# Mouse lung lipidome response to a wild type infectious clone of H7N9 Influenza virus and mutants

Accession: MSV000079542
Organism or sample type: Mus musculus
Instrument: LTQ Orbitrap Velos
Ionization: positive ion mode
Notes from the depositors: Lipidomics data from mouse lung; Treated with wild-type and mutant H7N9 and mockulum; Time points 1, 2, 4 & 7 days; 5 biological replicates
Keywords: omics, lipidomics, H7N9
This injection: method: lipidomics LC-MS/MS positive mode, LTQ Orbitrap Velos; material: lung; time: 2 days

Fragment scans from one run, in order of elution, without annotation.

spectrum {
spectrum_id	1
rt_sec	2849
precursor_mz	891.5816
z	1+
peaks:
peak(219.2286, 100)
peak(873.8510, 65)
peak(799.6296, 58)
peak(564.3820, 47)
peak(859.6053, 32)
peak(706.8534, 31)
peak(631.6731, 30)
peak(630.7894, 30)
peak(809.5219, 28)
peak(873.1757, 23)
peak(810.7941, 21)
peak(632.5131, 19)
peak(743.7383, 17)
peak(815.4889, 16)
}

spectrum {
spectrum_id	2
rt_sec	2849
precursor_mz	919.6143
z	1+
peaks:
peak(624.4254, 100)
peak(799.5148, 12)
peak(219.1106, 10)
peak(901.7723, 7)
peak(579.4987, 5)
peak(787.5326, 5)
peak(362.2544, 4)
peak(743.4084, 3)
peak(564.4075, 3)
peak(783.5837, 2)
peak(659.6846, 2)
peak(800.1206, 2)
peak(466.3196, 2)
peak(621.5970, 2)
}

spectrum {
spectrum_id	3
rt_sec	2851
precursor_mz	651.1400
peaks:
peak(341.2729, 100)
peak(594.3829, 87)
peak(595.3608, 59)
peak(633.5756, 32)
peak(632.6736, 24)
peak(367.2175, 19)
peak(267.1637, 17)
peak(185.0678, 17)
peak(145.0641, 13)
peak(183.0988, 13)
peak(221.0777, 13)
peak(593.4255, 11)
peak(429.1527, 11)
peak(211.1004, 9)
}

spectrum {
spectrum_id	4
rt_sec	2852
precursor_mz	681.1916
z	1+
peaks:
peak(237.0230, 100)
peak(662.4765, 27)
peak(663.4792, 16)
peak(311.1100, 11)
peak(459.1616, 11)
peak(163.0198, 11)
peak(385.1078, 10)
peak(206.9984, 8)
peak(625.4053, 3)
peak(237.8268, 3)
peak(429.0978, 3)
peak(355.0541, 3)
peak(624.4725, 2)
peak(281.0945, 2)
}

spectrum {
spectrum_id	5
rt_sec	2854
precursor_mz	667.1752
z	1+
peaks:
peak(622.3127, 100)
peak(510.1874, 34)
peak(311.2959, 18)
peak(509.1834, 11)
peak(184.0726, 11)
peak(109.1022, 8)
peak(434.1606, 6)
peak(617.1367, 5)
peak(278.8561, 5)
peak(171.8644, 5)
peak(413.2285, 5)
peak(159.8999, 5)
peak(226.9432, 5)
peak(156.0080, 5)
}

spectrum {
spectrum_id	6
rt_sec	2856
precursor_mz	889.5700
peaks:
peak(629.5670, 100)
peak(628.6515, 36)
peak(627.6696, 17)
peak(831.6428, 12)
peak(704.6429, 11)
peak(829.7461, 9)
peak(871.5236, 8)
peak(813.6294, 7)
peak(830.6461, 6)
peak(630.6652, 5)
peak(341.3607, 4)
peak(872.2843, 4)
peak(344.2406, 4)
peak(795.5026, 3)
}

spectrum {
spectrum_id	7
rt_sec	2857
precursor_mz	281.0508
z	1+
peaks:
peak(281.0512, 100)
peak(265.0197, 20)
peak(266.9988, 5)
peak(254.9629, 2)
peak(221.1387, 1)
}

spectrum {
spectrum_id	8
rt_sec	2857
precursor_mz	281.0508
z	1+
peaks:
peak(263.2121, 100)
peak(221.0905, 69)
peak(245.2342, 32)
peak(264.1952, 17)
peak(223.1818, 14)
peak(235.2762, 12)
peak(239.1365, 8)
peak(123.1081, 7)
peak(195.2430, 7)
peak(137.1373, 6)
peak(151.0747, 6)
peak(262.3195, 6)
peak(222.0420, 5)
peak(83.1139, 5)
}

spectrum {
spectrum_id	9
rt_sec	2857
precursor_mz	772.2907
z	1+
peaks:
peak(195.0027, 100)
peak(196.0060, 15)
peak(184.0729, 14)
peak(602.5212, 11)
peak(197.0070, 10)
peak(579.5272, 9)
peak(578.5214, 7)
peak(601.5207, 5)
peak(176.9924, 3)
peak(411.4957, 2)
peak(164.1032, 2)
peak(164.0309, 2)
peak(233.0240, 2)
peak(265.2534, 2)
}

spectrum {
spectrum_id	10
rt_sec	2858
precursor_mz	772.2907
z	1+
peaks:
peak(602.6106, 100)
peak(601.5403, 64)
peak(194.9405, 58)
peak(600.5251, 56)
peak(578.6517, 47)
peak(579.6193, 17)
peak(755.6478, 9)
peak(577.6725, 8)
peak(599.5699, 8)
peak(184.0595, 7)
peak(618.6764, 7)
peak(195.9306, 6)
peak(563.8875, 6)
peak(754.6758, 5)
}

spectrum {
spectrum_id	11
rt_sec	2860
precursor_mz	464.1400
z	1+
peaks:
peak(361.0255, 100)
peak(343.0154, 76)
peak(149.0448, 35)
peak(359.0261, 21)
peak(431.0854, 16)
peak(342.0173, 15)
peak(360.0229, 15)
peak(341.0178, 12)
peak(151.0419, 11)
peak(167.0556, 10)
peak(326.9854, 9)
peak(193.1842, 6)
peak(411.9357, 6)
peak(254.2162, 5)
}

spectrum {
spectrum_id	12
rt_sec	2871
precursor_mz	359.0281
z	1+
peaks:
peak(314.1921, 100)
peak(341.2579, 45)
peak(313.2663, 43)
peak(317.0849, 31)
peak(323.3879, 25)
peak(301.0654, 21)
peak(342.3139, 16)
peak(343.2037, 10)
peak(299.1950, 10)
peak(247.3073, 9)
peak(241.2838, 9)
peak(326.9455, 9)
peak(123.0989, 9)
peak(285.1918, 8)
}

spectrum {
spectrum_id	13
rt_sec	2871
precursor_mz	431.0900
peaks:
peak(361.0260, 100)
peak(343.0155, 68)
peak(149.0448, 30)
peak(360.0291, 24)
peak(359.0284, 21)
peak(431.0867, 18)
peak(342.0183, 16)
peak(341.0180, 13)
peak(151.0415, 11)
peak(167.0553, 6)
peak(98.9842, 6)
peak(225.0427, 5)
peak(326.9839, 4)
peak(150.0437, 4)
}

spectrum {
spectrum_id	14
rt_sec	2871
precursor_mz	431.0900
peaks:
peak(342.9881, 100)
peak(341.9934, 33)
peak(341.0218, 21)
peak(361.0359, 2)
peak(320.9428, 2)
peak(359.9944, 1)
}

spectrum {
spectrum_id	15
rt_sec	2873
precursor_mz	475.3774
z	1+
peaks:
peak(303.0787, 100)
peak(289.0533, 96)
peak(307.1277, 80)
peak(141.0483, 76)
peak(317.0999, 62)
peak(155.0180, 59)
peak(99.0832, 58)
peak(321.1671, 50)
peak(335.1792, 45)
peak(85.0695, 44)
peak(169.0267, 36)
peak(113.0663, 33)
peak(419.2876, 31)
peak(457.3337, 30)
}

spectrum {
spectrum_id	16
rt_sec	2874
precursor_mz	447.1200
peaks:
peak(361.0262, 100)
peak(343.0155, 66)
peak(149.0449, 34)
peak(359.0286, 17)
peak(149.0231, 16)
peak(360.0294, 14)
peak(341.0151, 14)
peak(151.0415, 10)
peak(431.0843, 8)
peak(342.0202, 8)
peak(225.0430, 5)
peak(227.0387, 5)
peak(167.0553, 5)
peak(326.9861, 5)
}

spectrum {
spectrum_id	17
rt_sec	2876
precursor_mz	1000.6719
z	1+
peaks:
peak(982.9084, 100)
peak(942.7460, 55)
peak(956.8854, 55)
peak(940.9410, 54)
peak(820.4711, 38)
peak(802.7585, 38)
peak(981.7195, 31)
peak(627.9478, 31)
peak(852.6932, 31)
peak(742.5948, 29)
peak(924.6791, 28)
peak(810.5364, 27)
peak(879.7596, 22)
peak(563.7470, 22)
}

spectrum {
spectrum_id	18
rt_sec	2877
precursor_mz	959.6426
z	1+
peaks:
peak(654.6393, 100)
peak(959.6555, 61)
peak(941.6986, 38)
peak(914.8210, 21)
peak(653.6179, 17)
peak(819.4269, 16)
peak(699.6979, 15)
peak(703.2699, 8)
peak(901.5896, 7)
peak(479.5861, 7)
peak(872.5092, 7)
peak(787.9236, 7)
peak(923.5750, 6)
peak(289.0259, 6)
}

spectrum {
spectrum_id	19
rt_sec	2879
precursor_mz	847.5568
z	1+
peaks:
peak(662.6690, 100)
peak(829.6802, 97)
peak(787.7472, 42)
peak(565.3672, 41)
peak(184.0958, 40)
peak(784.6770, 29)
peak(802.6428, 24)
peak(675.6412, 24)
peak(566.3742, 21)
peak(550.4785, 19)
peak(830.4669, 19)
peak(788.5878, 16)
peak(606.5863, 16)
peak(789.7474, 16)
}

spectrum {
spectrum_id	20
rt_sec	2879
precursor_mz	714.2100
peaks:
peak(371.0953, 100)
peak(355.0447, 51)
peak(655.4969, 42)
peak(507.0907, 13)
peak(696.5731, 7)
peak(266.9624, 5)
peak(669.4916, 5)
peak(609.3103, 5)
peak(531.5496, 4)
peak(519.1517, 4)
peak(573.5519, 3)
peak(549.0972, 3)
peak(372.0374, 3)
peak(355.6961, 3)
}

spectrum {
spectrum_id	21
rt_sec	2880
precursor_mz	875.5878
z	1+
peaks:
peak(624.3951, 100)
peak(799.5109, 59)
peak(577.5232, 37)
peak(564.3050, 17)
peak(783.5021, 13)
peak(743.4150, 12)
peak(219.0927, 12)
peak(362.1726, 7)
peak(830.4534, 6)
peak(787.5502, 6)
peak(828.4590, 6)
peak(686.3729, 5)
peak(604.6431, 5)
peak(579.6390, 5)
}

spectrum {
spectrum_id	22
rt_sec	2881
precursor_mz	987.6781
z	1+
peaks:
peak(624.3982, 100)
peak(799.5220, 63)
peak(783.4874, 51)
peak(628.5513, 17)
peak(828.6652, 16)
peak(787.4889, 13)
peak(743.5475, 12)
peak(564.3939, 12)
peak(219.1241, 12)
peak(579.4646, 11)
peak(767.5914, 11)
peak(362.1317, 10)
peak(623.7537, 7)
peak(627.5500, 7)
}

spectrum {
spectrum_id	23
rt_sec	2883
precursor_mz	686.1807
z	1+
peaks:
peak(355.0694, 100)
peak(285.0097, 29)
peak(299.0616, 21)
peak(223.0632, 20)
peak(359.0287, 19)
peak(281.0505, 17)
peak(225.0423, 15)
peak(341.0158, 15)
peak(361.0262, 14)
peak(357.0671, 12)
peak(149.0446, 11)
peak(221.0842, 9)
peak(429.0899, 8)
peak(360.0286, 8)
}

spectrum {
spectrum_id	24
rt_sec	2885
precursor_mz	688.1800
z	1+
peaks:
peak(373.1144, 100)
peak(371.1084, 82)
peak(372.0963, 47)
peak(357.0890, 45)
peak(355.0792, 38)
peak(356.0709, 25)
peak(547.5993, 25)
peak(670.9387, 12)
peak(375.1459, 6)
peak(374.0745, 4)
peak(431.2256, 3)
peak(267.0365, 3)
peak(449.1960, 2)
peak(669.9419, 2)
}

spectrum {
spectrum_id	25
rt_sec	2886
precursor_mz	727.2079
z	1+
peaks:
peak(667.5969, 100)
peak(668.5085, 91)
peak(682.5142, 27)
peak(543.4995, 25)
peak(544.5793, 15)
peak(709.5471, 14)
peak(629.5328, 13)
peak(184.0579, 10)
peak(681.5940, 9)
peak(664.5851, 9)
peak(666.9365, 7)
peak(710.5980, 7)
peak(626.6152, 5)
peak(646.6307, 5)
}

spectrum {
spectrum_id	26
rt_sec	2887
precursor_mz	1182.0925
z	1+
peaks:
peak(1165.0448, 100)
peak(600.9825, 52)
peak(701.0387, 45)
peak(573.1271, 15)
peak(1164.2209, 15)
peak(673.1354, 14)
peak(1011.2920, 2)
peak(969.6279, 2)
peak(1163.3284, 2)
peak(323.3145, 2)
peak(1122.5288, 2)
peak(642.5059, 1)
peak(1047.6754, 1)
peak(939.4569, 1)
}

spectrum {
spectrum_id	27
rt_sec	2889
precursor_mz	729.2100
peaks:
peak(184.0731, 100)
peak(185.0768, 15)
peak(648.5405, 5)
peak(368.1225, 5)
peak(503.2192, 5)
peak(268.7019, 4)
peak(496.9504, 4)
peak(395.4075, 4)
peak(234.9683, 4)
peak(351.1310, 4)
peak(575.3577, 4)
peak(260.7087, 4)
peak(276.2161, 4)
peak(377.1805, 4)
}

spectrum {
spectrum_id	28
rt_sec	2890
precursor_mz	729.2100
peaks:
peak(184.1229, 100)
peak(711.7107, 70)
peak(669.5305, 32)
peak(631.5979, 21)
peak(490.3176, 21)
peak(588.6666, 18)
peak(710.7015, 15)
peak(720.1340, 14)
peak(594.3981, 13)
peak(493.0950, 11)
peak(637.7790, 11)
peak(670.5697, 10)
peak(671.3562, 10)
peak(623.7058, 9)
}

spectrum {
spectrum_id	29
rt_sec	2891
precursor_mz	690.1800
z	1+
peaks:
peak(373.0903, 100)
peak(375.1149, 55)
peak(357.0991, 51)
peak(372.1507, 40)
peak(374.1255, 39)
peak(184.1156, 35)
peak(371.0958, 25)
peak(359.1036, 22)
peak(358.0409, 19)
peak(672.8105, 15)
peak(356.0365, 11)
peak(355.1773, 11)
peak(671.7726, 7)
peak(375.8594, 6)
}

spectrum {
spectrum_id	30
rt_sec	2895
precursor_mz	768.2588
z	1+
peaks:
peak(551.4971, 100)
peak(627.4908, 94)
peak(709.5110, 71)
peak(750.5444, 38)
peak(183.9437, 32)
peak(708.3208, 21)
peak(749.6667, 19)
peak(669.5573, 15)
peak(705.4259, 14)
peak(670.6403, 12)
peak(626.6859, 11)
peak(644.5150, 10)
peak(643.6411, 10)
peak(585.4967, 8)
}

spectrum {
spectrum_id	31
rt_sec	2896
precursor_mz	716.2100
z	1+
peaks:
peak(373.1429, 100)
peak(371.1432, 60)
peak(357.1732, 59)
peak(355.1091, 45)
peak(372.1456, 44)
peak(356.1293, 27)
peak(184.1033, 22)
peak(429.1777, 18)
peak(681.2953, 11)
peak(656.5475, 7)
peak(375.1417, 7)
peak(609.4236, 6)
peak(667.2703, 5)
peak(445.2983, 5)
}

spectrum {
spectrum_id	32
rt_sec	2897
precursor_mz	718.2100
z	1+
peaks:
peak(184.0528, 100)
peak(357.1347, 75)
peak(373.1223, 66)
peak(375.1129, 61)
peak(669.3019, 39)
peak(356.1200, 38)
peak(683.2250, 37)
peak(371.2172, 36)
peak(372.1187, 36)
peak(700.7427, 29)
peak(355.1412, 28)
peak(374.1197, 25)
peak(556.6506, 23)
peak(359.2150, 19)
}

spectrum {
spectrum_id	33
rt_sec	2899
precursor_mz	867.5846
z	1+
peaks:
peak(682.6340, 100)
peak(849.5513, 44)
peak(804.2615, 42)
peak(604.5784, 36)
peak(623.6462, 32)
peak(607.5178, 31)
peak(809.6945, 30)
peak(782.6703, 30)
peak(850.6152, 26)
peak(808.6191, 18)
peak(780.5206, 17)
peak(483.3415, 16)
peak(700.5311, 15)
peak(807.3650, 15)
}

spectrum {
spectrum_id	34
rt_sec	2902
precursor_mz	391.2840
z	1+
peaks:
peak(279.0742, 100)
peak(148.9350, 89)
peak(113.0649, 37)
peak(260.9905, 21)
peak(166.9193, 19)
peak(373.2804, 9)
peak(289.1398, 2)
peak(374.2533, 2)
peak(233.0728, 2)
peak(331.0897, 1)
}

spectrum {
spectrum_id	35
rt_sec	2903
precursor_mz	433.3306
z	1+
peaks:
peak(98.9841, 100)
peak(149.0231, 45)
peak(210.9497, 16)
peak(208.9524, 14)
peak(363.0227, 10)
peak(345.0121, 5)
peak(361.0262, 5)
peak(149.0450, 3)
peak(362.0255, 2)
peak(151.0413, 2)
peak(239.0004, 2)
peak(343.0114, 2)
peak(320.9177, 2)
peak(344.0143, 2)
}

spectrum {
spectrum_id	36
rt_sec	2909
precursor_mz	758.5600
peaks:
peak(183.9823, 100)
peak(184.9844, 23)
peak(503.0735, 14)
peak(280.9828, 12)
peak(185.9758, 8)
peak(429.0493, 6)
peak(740.7930, 4)
peak(653.1803, 4)
peak(699.5591, 3)
peak(355.0201, 3)
peak(617.6401, 2)
peak(593.3082, 2)
peak(698.5642, 2)
peak(551.2257, 1)
}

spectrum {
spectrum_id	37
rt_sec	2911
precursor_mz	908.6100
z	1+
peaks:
peak(649.5543, 100)
peak(603.5669, 84)
peak(282.9906, 32)
peak(651.5430, 22)
peak(627.6542, 9)
peak(429.0862, 9)
peak(807.6011, 8)
peak(258.0687, 7)
peak(890.4872, 7)
peak(848.6116, 6)
peak(431.1697, 6)
peak(610.5613, 5)
peak(891.4358, 5)
peak(667.6755, 5)
}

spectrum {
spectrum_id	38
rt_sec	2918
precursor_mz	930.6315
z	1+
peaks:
peak(912.7488, 100)
peak(651.6528, 88)
peak(286.9790, 72)
peak(913.5200, 26)
peak(652.8080, 26)
peak(625.6436, 26)
peak(927.4249, 23)
peak(845.6410, 22)
peak(894.5197, 21)
peak(842.6707, 20)
peak(872.7303, 20)
peak(742.3933, 19)
peak(768.5653, 19)
peak(853.2959, 17)
}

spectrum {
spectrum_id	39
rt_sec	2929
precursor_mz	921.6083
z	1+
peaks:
peak(921.6091, 100)
peak(467.2649, 74)
peak(703.4419, 22)
peak(219.1741, 20)
peak(685.4319, 9)
peak(485.2756, 7)
peak(338.2477, 6)
peak(311.2370, 4)
peak(903.5993, 3)
peak(411.2022, 3)
peak(865.5460, 2)
peak(96.0809, 2)
peak(163.1116, 1)
peak(429.2124, 1)
}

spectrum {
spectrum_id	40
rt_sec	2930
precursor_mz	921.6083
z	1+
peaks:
peak(467.2708, 100)
peak(685.4849, 22)
peak(703.4971, 17)
peak(903.6630, 8)
peak(468.0040, 5)
peak(338.2685, 5)
peak(865.6184, 4)
peak(411.2973, 3)
peak(282.2593, 1)
peak(485.3118, 1)
peak(310.2244, 1)
}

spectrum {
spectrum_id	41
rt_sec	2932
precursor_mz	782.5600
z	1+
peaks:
peak(184.0268, 100)
peak(185.0142, 20)
peak(723.5579, 14)
peak(565.5475, 11)
peak(186.0303, 9)
peak(764.6973, 4)
peak(641.6246, 3)
peak(599.6121, 3)
peak(422.3371, 3)
peak(722.7362, 2)
peak(737.5320, 2)
peak(498.4686, 2)
peak(526.4938, 1)
peak(719.6437, 1)
}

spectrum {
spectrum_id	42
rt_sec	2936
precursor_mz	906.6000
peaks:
peak(429.1444, 100)
peak(355.0856, 62)
peak(861.5120, 56)
peak(888.6102, 54)
peak(889.6735, 31)
peak(848.6162, 28)
peak(601.5786, 26)
peak(341.0783, 25)
peak(627.6537, 24)
peak(846.6282, 23)
peak(430.1719, 21)
peak(843.7064, 20)
peak(287.0123, 20)
peak(819.4885, 16)
}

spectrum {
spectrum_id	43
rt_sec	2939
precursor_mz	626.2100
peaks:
peak(355.0696, 100)
peak(285.0093, 48)
peak(299.0614, 42)
peak(223.0634, 40)
peak(359.0278, 31)
peak(281.0506, 27)
peak(341.0172, 21)
peak(225.0429, 17)
peak(149.0452, 11)
peak(266.9988, 6)
peak(429.0858, 5)
peak(221.0830, 4)
peak(184.0718, 4)
peak(371.1010, 3)
}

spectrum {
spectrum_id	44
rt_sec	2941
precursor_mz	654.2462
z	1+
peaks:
peak(371.0555, 100)
peak(445.0857, 54)
peak(355.0989, 24)
peak(636.5860, 14)
peak(367.3440, 11)
peak(519.1059, 11)
peak(635.8230, 11)
peak(591.5230, 10)
peak(608.5463, 9)
peak(637.7974, 9)
peak(609.4762, 7)
peak(369.3029, 6)
peak(223.1344, 6)
peak(342.3786, 5)
}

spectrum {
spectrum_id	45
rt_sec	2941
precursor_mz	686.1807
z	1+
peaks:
peak(355.0695, 100)
peak(223.0632, 55)
peak(299.0616, 47)
peak(281.0510, 39)
peak(285.0096, 20)
peak(225.0427, 17)
peak(429.0883, 16)
peak(359.0283, 13)
peak(341.0178, 9)
peak(297.0820, 6)
peak(266.9986, 3)
peak(371.1005, 3)
peak(149.0446, 2)
peak(373.0819, 1)
}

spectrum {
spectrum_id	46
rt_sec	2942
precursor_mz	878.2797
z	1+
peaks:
peak(355.0234, 100)
peak(815.1876, 53)
peak(371.0750, 37)
peak(503.1201, 32)
peak(445.0914, 28)
peak(429.1108, 28)
peak(281.0043, 26)
peak(577.0867, 13)
peak(267.0101, 12)
peak(519.1927, 11)
peak(341.0296, 10)
peak(814.1877, 9)
peak(860.5374, 8)
peak(355.6868, 8)
}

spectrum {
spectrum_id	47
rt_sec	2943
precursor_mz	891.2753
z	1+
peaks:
peak(606.2340, 100)
peak(668.6828, 68)
peak(888.7781, 66)
peak(628.6184, 64)
peak(858.6199, 53)
peak(627.6266, 52)
peak(607.2695, 51)
peak(705.6492, 50)
peak(846.7158, 49)
peak(832.5507, 44)
peak(833.5593, 43)
peak(706.7399, 40)
peak(873.7604, 36)
peak(859.4902, 34)
}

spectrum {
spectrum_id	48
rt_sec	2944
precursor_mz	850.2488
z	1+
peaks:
peak(815.1025, 100)
peak(355.0946, 56)
peak(445.1231, 19)
peak(371.0955, 18)
peak(503.1168, 18)
peak(429.1086, 15)
peak(577.0674, 12)
peak(281.0123, 11)
peak(519.1387, 6)
peak(341.0244, 6)
peak(221.9772, 5)
peak(266.9943, 4)
peak(297.0524, 4)
peak(813.4309, 3)
}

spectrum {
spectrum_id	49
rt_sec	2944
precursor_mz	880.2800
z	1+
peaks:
peak(817.1874, 100)
peak(355.0897, 81)
peak(357.0839, 66)
peak(356.0908, 51)
peak(281.0964, 33)
peak(371.0982, 31)
peak(505.1833, 28)
peak(793.5836, 22)
peak(447.1600, 22)
peak(431.1746, 21)
peak(372.1707, 19)
peak(816.2257, 18)
peak(373.1476, 18)
peak(445.2159, 17)
}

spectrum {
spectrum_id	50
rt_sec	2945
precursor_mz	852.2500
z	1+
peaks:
peak(817.0931, 100)
peak(355.0955, 20)
peak(356.0690, 13)
peak(357.0397, 13)
peak(505.1852, 10)
peak(373.1998, 9)
peak(446.2125, 7)
peak(281.1095, 7)
peak(815.3762, 7)
peak(371.1668, 7)
peak(447.1790, 6)
peak(445.1912, 6)
peak(579.2018, 6)
peak(431.0770, 5)
}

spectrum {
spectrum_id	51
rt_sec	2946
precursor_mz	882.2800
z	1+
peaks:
peak(819.2557, 100)
peak(357.0635, 53)
peak(355.1324, 35)
peak(358.1474, 27)
peak(356.0826, 25)
peak(431.1948, 21)
peak(373.1320, 19)
peak(795.6732, 19)
peak(359.0915, 18)
peak(447.1932, 16)
peak(371.0732, 15)
peak(372.2119, 14)
peak(506.2396, 13)
peak(505.1011, 12)
}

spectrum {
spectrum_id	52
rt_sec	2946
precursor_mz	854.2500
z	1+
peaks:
peak(819.1083, 100)
peak(357.0482, 17)
peak(358.0665, 10)
peak(373.1465, 9)
peak(355.0828, 9)
peak(431.1297, 9)
peak(817.8048, 8)
peak(447.1493, 8)
peak(283.0616, 6)
peak(355.9985, 5)
peak(359.0057, 5)
peak(507.1766, 5)
peak(581.1463, 5)
peak(506.2086, 4)
}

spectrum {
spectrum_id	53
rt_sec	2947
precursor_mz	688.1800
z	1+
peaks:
peak(357.0674, 100)
peak(223.0633, 80)
peak(355.0694, 72)
peak(299.0614, 64)
peak(281.0511, 46)
peak(301.0587, 40)
peak(356.0708, 37)
peak(225.0450, 36)
peak(283.0479, 35)
peak(285.0094, 32)
peak(300.0610, 26)
peak(224.0636, 22)
peak(287.0078, 20)
peak(361.0260, 18)
}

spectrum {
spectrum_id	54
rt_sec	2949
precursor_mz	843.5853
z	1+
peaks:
peak(658.7410, 100)
peak(583.5679, 60)
peak(807.6638, 53)
peak(825.7203, 51)
peak(826.6199, 30)
peak(785.6755, 27)
peak(599.7081, 24)
peak(784.5933, 23)
peak(758.7103, 22)
peak(783.6194, 17)
peak(306.0413, 17)
peak(184.0985, 14)
peak(657.6837, 14)
peak(519.4031, 11)
}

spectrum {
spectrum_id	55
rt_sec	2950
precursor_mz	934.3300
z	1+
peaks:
peak(629.5511, 100)
peak(286.8844, 40)
peak(916.5244, 32)
peak(674.5806, 28)
peak(692.6285, 20)
peak(752.6075, 18)
peak(628.5706, 18)
peak(799.3379, 14)
peak(915.8394, 14)
peak(627.6379, 12)
peak(824.8185, 12)
peak(831.7416, 10)
peak(876.4680, 10)
peak(874.5513, 8)
}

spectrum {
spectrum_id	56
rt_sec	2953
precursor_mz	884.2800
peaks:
peak(627.5863, 100)
peak(821.1418, 87)
peak(258.0597, 60)
peak(357.1616, 52)
peak(783.6969, 51)
peak(358.0473, 38)
peak(359.0887, 37)
peak(356.1465, 28)
peak(796.6627, 28)
peak(866.6674, 27)
peak(819.9803, 25)
peak(432.1655, 24)
peak(448.2231, 24)
peak(797.6086, 22)
}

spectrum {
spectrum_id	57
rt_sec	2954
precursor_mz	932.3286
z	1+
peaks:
peak(627.6399, 100)
peak(914.6180, 55)
peak(286.9996, 46)
peak(874.8024, 11)
peak(648.2556, 10)
peak(691.5269, 8)
peak(859.7158, 8)
peak(869.7378, 7)
peak(873.4263, 7)
peak(723.7936, 7)
peak(924.5103, 7)
peak(832.7764, 6)
peak(348.6852, 5)
peak(288.0411, 5)
}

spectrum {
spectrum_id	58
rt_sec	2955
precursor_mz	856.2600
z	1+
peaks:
peak(184.0731, 100)
peak(769.4743, 12)
}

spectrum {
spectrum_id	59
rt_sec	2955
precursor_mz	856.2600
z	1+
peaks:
peak(856.2611, 100)
peak(821.2109, 7)
peak(184.0604, 3)
peak(769.6558, 2)
peak(357.1126, 2)
peak(820.1768, 1)
peak(359.0782, 1)
peak(358.1600, 1)
}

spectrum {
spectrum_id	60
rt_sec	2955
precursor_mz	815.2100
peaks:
peak(629.5403, 100)
peak(630.5516, 95)
peak(183.9836, 79)
peak(674.5024, 78)
peak(673.4983, 61)
peak(544.4005, 48)
peak(545.3299, 35)
peak(782.7175, 25)
peak(755.4589, 24)
peak(797.6404, 22)
peak(628.5776, 20)
peak(796.6875, 17)
peak(783.6444, 15)
peak(355.0640, 12)
}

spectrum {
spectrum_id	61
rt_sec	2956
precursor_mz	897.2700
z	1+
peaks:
peak(653.6960, 100)
peak(879.6387, 42)
peak(878.6526, 29)
peak(285.9745, 26)
peak(837.7034, 22)
peak(836.6895, 22)
peak(810.6998, 16)
peak(184.0147, 15)
peak(881.2568, 14)
peak(637.5856, 14)
peak(867.1779, 13)
peak(712.6727, 13)
peak(268.0507, 13)
peak(371.0290, 12)
}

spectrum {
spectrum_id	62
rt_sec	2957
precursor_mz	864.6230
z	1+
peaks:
peak(846.5973, 100)
peak(763.5310, 84)
peak(679.6781, 70)
peak(806.6959, 67)
peak(805.5798, 47)
peak(355.0789, 42)
peak(184.0318, 42)
peak(665.5603, 41)
peak(237.9651, 39)
peak(779.5712, 32)
peak(801.3031, 24)
peak(832.5444, 22)
peak(580.3229, 19)
peak(847.9055, 17)
}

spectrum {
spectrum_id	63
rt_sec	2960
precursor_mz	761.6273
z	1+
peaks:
peak(184.0025, 100)
peak(620.5363, 38)
peak(718.4825, 30)
peak(743.5913, 23)
peak(185.0601, 16)
peak(725.7009, 10)
peak(702.6893, 9)
peak(576.5460, 9)
peak(703.6675, 7)
peak(523.3312, 6)
peak(619.6938, 5)
peak(505.0190, 5)
peak(719.6216, 5)
peak(506.1687, 5)
}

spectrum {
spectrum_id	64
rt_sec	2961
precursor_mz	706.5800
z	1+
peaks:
peak(184.0732, 100)
peak(185.0768, 19)
peak(186.0775, 14)
peak(124.9998, 3)
peak(187.0811, 2)
}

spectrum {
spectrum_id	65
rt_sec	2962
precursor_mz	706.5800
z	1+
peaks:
peak(184.0333, 100)
peak(185.0479, 30)
peak(186.0218, 26)
peak(688.5897, 16)
peak(186.9483, 3)
}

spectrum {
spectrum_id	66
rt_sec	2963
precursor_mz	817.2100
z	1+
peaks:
peak(798.7909, 100)
peak(184.0685, 93)
peak(799.9261, 91)
peak(632.5995, 79)
peak(756.9656, 51)
peak(356.0708, 40)
peak(355.0286, 36)
peak(630.5253, 24)
peak(757.6803, 24)
peak(731.8024, 23)
peak(675.6439, 21)
peak(676.5242, 21)
peak(503.2306, 20)
peak(631.5981, 19)
}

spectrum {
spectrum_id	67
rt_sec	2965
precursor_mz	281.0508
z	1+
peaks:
peak(263.2159, 100)
peak(221.1580, 21)
peak(265.0604, 18)
peak(245.1458, 17)
peak(207.1977, 8)
peak(267.0465, 8)
peak(123.1312, 8)
peak(205.0100, 8)
peak(183.1761, 5)
peak(197.1742, 5)
peak(151.1541, 5)
peak(193.0020, 4)
peak(139.1759, 4)
peak(179.2272, 4)
}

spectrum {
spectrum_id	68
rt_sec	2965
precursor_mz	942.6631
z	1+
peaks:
peak(924.7887, 100)
peak(912.8929, 18)
peak(925.8668, 17)
peak(906.7056, 14)
peak(882.7457, 13)
peak(883.6943, 9)
peak(828.8246, 9)
peak(881.1102, 8)
peak(316.2686, 7)
peak(759.7283, 7)
peak(466.3233, 7)
peak(478.4232, 7)
peak(884.7192, 7)
peak(897.7993, 6)
}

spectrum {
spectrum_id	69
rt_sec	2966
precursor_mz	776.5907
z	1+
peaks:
peak(635.5031, 100)
peak(718.5411, 74)
peak(758.5917, 62)
peak(183.9454, 49)
peak(717.4980, 33)
peak(591.5370, 31)
peak(392.2391, 19)
peak(741.3185, 17)
peak(593.5387, 13)
peak(759.5242, 13)
peak(740.5876, 11)
peak(757.5394, 11)
peak(733.4418, 8)
peak(716.7542, 7)
}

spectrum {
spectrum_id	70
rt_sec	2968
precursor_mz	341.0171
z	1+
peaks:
peak(341.0178, 100)
peak(324.9868, 72)
peak(91.0574, 2)
peak(95.0856, 1)
}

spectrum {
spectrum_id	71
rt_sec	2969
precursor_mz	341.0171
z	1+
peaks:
peak(324.9724, 100)
peak(323.2658, 9)
peak(322.3066, 6)
peak(285.2916, 5)
peak(267.2377, 2)
peak(109.1253, 2)
peak(281.1471, 2)
peak(298.3390, 2)
peak(111.0693, 1)
peak(305.2572, 1)
peak(223.2044, 1)
peak(325.7657, 1)
peak(123.1056, 1)
peak(221.0236, 1)
}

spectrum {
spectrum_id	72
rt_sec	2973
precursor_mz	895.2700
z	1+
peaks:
peak(876.8890, 100)
peak(850.6584, 60)
peak(880.3091, 49)
peak(863.8894, 48)
peak(878.6366, 43)
peak(835.8275, 42)
peak(877.6346, 39)
peak(429.2207, 36)
peak(841.2919, 35)
peak(808.6400, 33)
peak(836.5936, 32)
peak(328.2832, 32)
peak(837.7843, 32)
peak(593.6169, 28)
}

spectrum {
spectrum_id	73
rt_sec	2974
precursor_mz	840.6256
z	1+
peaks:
peak(655.6035, 100)
peak(782.6146, 39)
peak(184.0130, 27)
peak(822.6995, 7)
peak(781.6077, 6)
peak(654.6412, 6)
peak(656.2407, 4)
peak(570.3862, 4)
peak(657.4601, 3)
peak(554.4044, 2)
peak(653.5739, 2)
peak(780.7081, 2)
peak(808.6226, 2)
peak(821.7742, 2)
}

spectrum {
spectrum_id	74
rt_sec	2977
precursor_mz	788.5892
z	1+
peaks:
peak(603.5316, 100)
peak(647.5227, 70)
peak(183.9713, 28)
peak(770.6729, 12)
peak(729.5787, 11)
peak(730.5570, 8)
peak(604.1647, 4)
peak(769.7146, 3)
peak(581.1211, 3)
peak(771.6730, 3)
peak(745.4948, 2)
peak(550.4401, 2)
peak(648.5281, 2)
peak(753.7336, 2)
}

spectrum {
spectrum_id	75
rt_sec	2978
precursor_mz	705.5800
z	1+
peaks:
peak(184.0732, 100)
peak(185.0768, 26)
peak(186.0776, 11)
peak(124.9998, 3)
peak(104.1070, 1)
}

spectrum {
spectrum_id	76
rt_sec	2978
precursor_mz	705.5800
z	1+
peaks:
peak(184.0589, 100)
peak(185.0548, 35)
peak(687.6281, 17)
peak(186.0374, 14)
}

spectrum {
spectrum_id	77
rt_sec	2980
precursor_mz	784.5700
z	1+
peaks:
peak(183.9863, 100)
peak(184.9919, 22)
peak(726.5745, 9)
peak(186.0022, 9)
peak(766.6575, 8)
peak(643.5354, 5)
peak(725.4835, 5)
peak(599.5231, 4)
peak(765.9418, 2)
peak(724.5773, 2)
peak(595.1710, 1)
peak(522.2993, 1)
peak(208.0111, 1)
peak(503.4534, 1)
}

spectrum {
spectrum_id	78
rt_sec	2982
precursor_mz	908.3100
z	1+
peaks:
peak(890.6685, 100)
peak(725.6478, 84)
peak(726.6562, 76)
peak(850.6185, 60)
peak(889.7030, 58)
peak(832.5929, 47)
peak(628.6813, 40)
peak(891.6447, 28)
peak(849.5247, 26)
peak(430.0951, 25)
peak(848.6927, 25)
peak(431.1464, 23)
peak(341.0868, 22)
peak(603.6442, 22)
}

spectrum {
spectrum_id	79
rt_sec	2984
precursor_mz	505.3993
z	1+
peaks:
peak(460.3345, 100)
peak(487.4344, 73)
peak(505.3980, 45)
peak(489.1599, 41)
peak(488.3792, 38)
peak(283.0868, 38)
peak(417.1510, 30)
peak(486.6514, 24)
peak(431.1802, 21)
peak(447.2617, 19)
peak(470.2696, 17)
peak(449.2330, 16)
peak(374.2941, 15)
peak(373.0908, 14)
}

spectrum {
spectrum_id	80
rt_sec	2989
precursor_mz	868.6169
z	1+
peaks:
peak(683.5724, 100)
peak(611.6550, 71)
peak(850.8300, 68)
peak(258.1054, 67)
peak(653.5902, 44)
peak(767.6646, 32)
peak(809.6858, 31)
peak(564.2575, 24)
peak(810.6691, 19)
peak(823.1638, 15)
peak(184.0569, 15)
peak(727.5934, 15)
peak(805.7881, 14)
peak(584.2759, 14)
}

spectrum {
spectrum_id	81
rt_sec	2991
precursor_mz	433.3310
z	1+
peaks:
peak(98.9842, 100)
peak(149.0232, 29)
peak(210.9500, 19)
peak(208.9527, 13)
peak(239.0016, 3)
peak(363.0258, 2)
peak(415.3395, 2)
peak(414.3337, 2)
peak(322.9168, 2)
peak(320.9209, 1)
peak(109.1014, 1)
peak(212.9478, 1)
peak(167.0337, 1)
peak(184.0713, 1)
}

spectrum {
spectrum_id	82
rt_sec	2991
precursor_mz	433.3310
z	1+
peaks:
peak(289.0736, 100)
peak(275.0804, 94)
peak(141.0812, 68)
peak(127.0641, 58)
peak(320.9384, 52)
peak(322.9150, 39)
peak(293.2078, 31)
peak(85.0673, 29)
peak(415.3605, 27)
peak(307.1759, 26)
peak(148.9554, 18)
peak(99.0740, 14)
peak(416.3614, 9)
peak(210.8707, 9)
}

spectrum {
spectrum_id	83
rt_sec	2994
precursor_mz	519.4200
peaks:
peak(502.4962, 100)
peak(501.4658, 42)
peak(474.3872, 25)
peak(460.3410, 10)
peak(280.2858, 8)
peak(459.2907, 8)
peak(503.3327, 7)
peak(500.5487, 7)
peak(456.2706, 7)
peak(281.1752, 6)
peak(184.0522, 6)
peak(461.3516, 5)
peak(445.4085, 4)
peak(473.4167, 4)
}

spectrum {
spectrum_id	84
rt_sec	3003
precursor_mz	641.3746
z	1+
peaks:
peak(355.3661, 100)
peak(194.9877, 90)
peak(623.6142, 58)
peak(578.4757, 34)
peak(596.7308, 21)
peak(624.5851, 20)
peak(583.6526, 19)
peak(622.9163, 19)
peak(560.4304, 9)
peak(582.4173, 8)
peak(543.6349, 8)
peak(311.3322, 8)
peak(269.2908, 8)
peak(456.3769, 8)
}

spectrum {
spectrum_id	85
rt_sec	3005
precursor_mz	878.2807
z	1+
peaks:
peak(355.0719, 100)
peak(815.2439, 37)
peak(371.0970, 28)
peak(429.0531, 26)
peak(445.1781, 24)
peak(280.9759, 23)
peak(503.1710, 22)
peak(577.0425, 16)
peak(814.5544, 13)
peak(860.6769, 13)
peak(341.0760, 10)
peak(519.1812, 10)
peak(819.5369, 8)
peak(267.0485, 8)
}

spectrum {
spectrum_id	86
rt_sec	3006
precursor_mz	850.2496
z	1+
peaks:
peak(815.1846, 100)
peak(355.0319, 54)
peak(445.0450, 23)
peak(371.1190, 22)
peak(503.0797, 20)
peak(429.0779, 15)
peak(576.9940, 14)
peak(280.9593, 12)
peak(519.0735, 10)
peak(814.0491, 9)
peak(266.9867, 5)
peak(665.6832, 5)
peak(831.7850, 5)
peak(341.0172, 4)
}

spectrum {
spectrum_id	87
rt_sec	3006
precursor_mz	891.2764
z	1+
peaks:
peak(873.6786, 100)
peak(626.4786, 62)
peak(872.7147, 47)
peak(805.6906, 41)
peak(625.4366, 41)
peak(728.5830, 39)
peak(831.7421, 35)
peak(624.3871, 29)
peak(832.5422, 28)
peak(603.6202, 28)
peak(803.7018, 27)
peak(830.9449, 27)
peak(846.7145, 27)
peak(827.9014, 27)
}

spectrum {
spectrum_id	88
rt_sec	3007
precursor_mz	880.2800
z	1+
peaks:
peak(817.2241, 100)
peak(355.0706, 90)
peak(357.0734, 49)
peak(636.5944, 49)
peak(793.5613, 42)
peak(356.0136, 38)
peak(505.2007, 35)
peak(578.9434, 32)
peak(816.5055, 32)
peak(429.1642, 31)
peak(447.1688, 30)
peak(371.1390, 26)
peak(431.1088, 24)
peak(281.0885, 20)
}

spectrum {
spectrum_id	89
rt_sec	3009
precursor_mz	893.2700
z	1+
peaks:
peak(874.7671, 100)
peak(630.6447, 96)
peak(708.4919, 95)
peak(753.6008, 74)
peak(875.8064, 70)
peak(829.8071, 70)
peak(806.5763, 61)
peak(605.5662, 57)
peak(385.3101, 47)
peak(860.7261, 45)
peak(857.5999, 44)
peak(611.5048, 42)
peak(654.5493, 42)
peak(608.2801, 40)
}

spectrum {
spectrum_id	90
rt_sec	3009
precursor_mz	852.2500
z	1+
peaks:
peak(817.2433, 100)
peak(816.5973, 42)
peak(355.1860, 39)
peak(356.1204, 24)
peak(430.9136, 22)
peak(445.1983, 19)
peak(357.1215, 18)
peak(793.7053, 18)
peak(505.1943, 14)
peak(579.1815, 14)
peak(429.1624, 13)
peak(371.1945, 11)
peak(602.4617, 10)
peak(667.6125, 10)
}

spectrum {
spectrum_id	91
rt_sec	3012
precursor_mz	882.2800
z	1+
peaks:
peak(184.0729, 100)
peak(795.4863, 38)
peak(794.4683, 11)
peak(812.0494, 6)
peak(396.1290, 5)
peak(297.8691, 5)
peak(115.1164, 5)
peak(213.9731, 5)
}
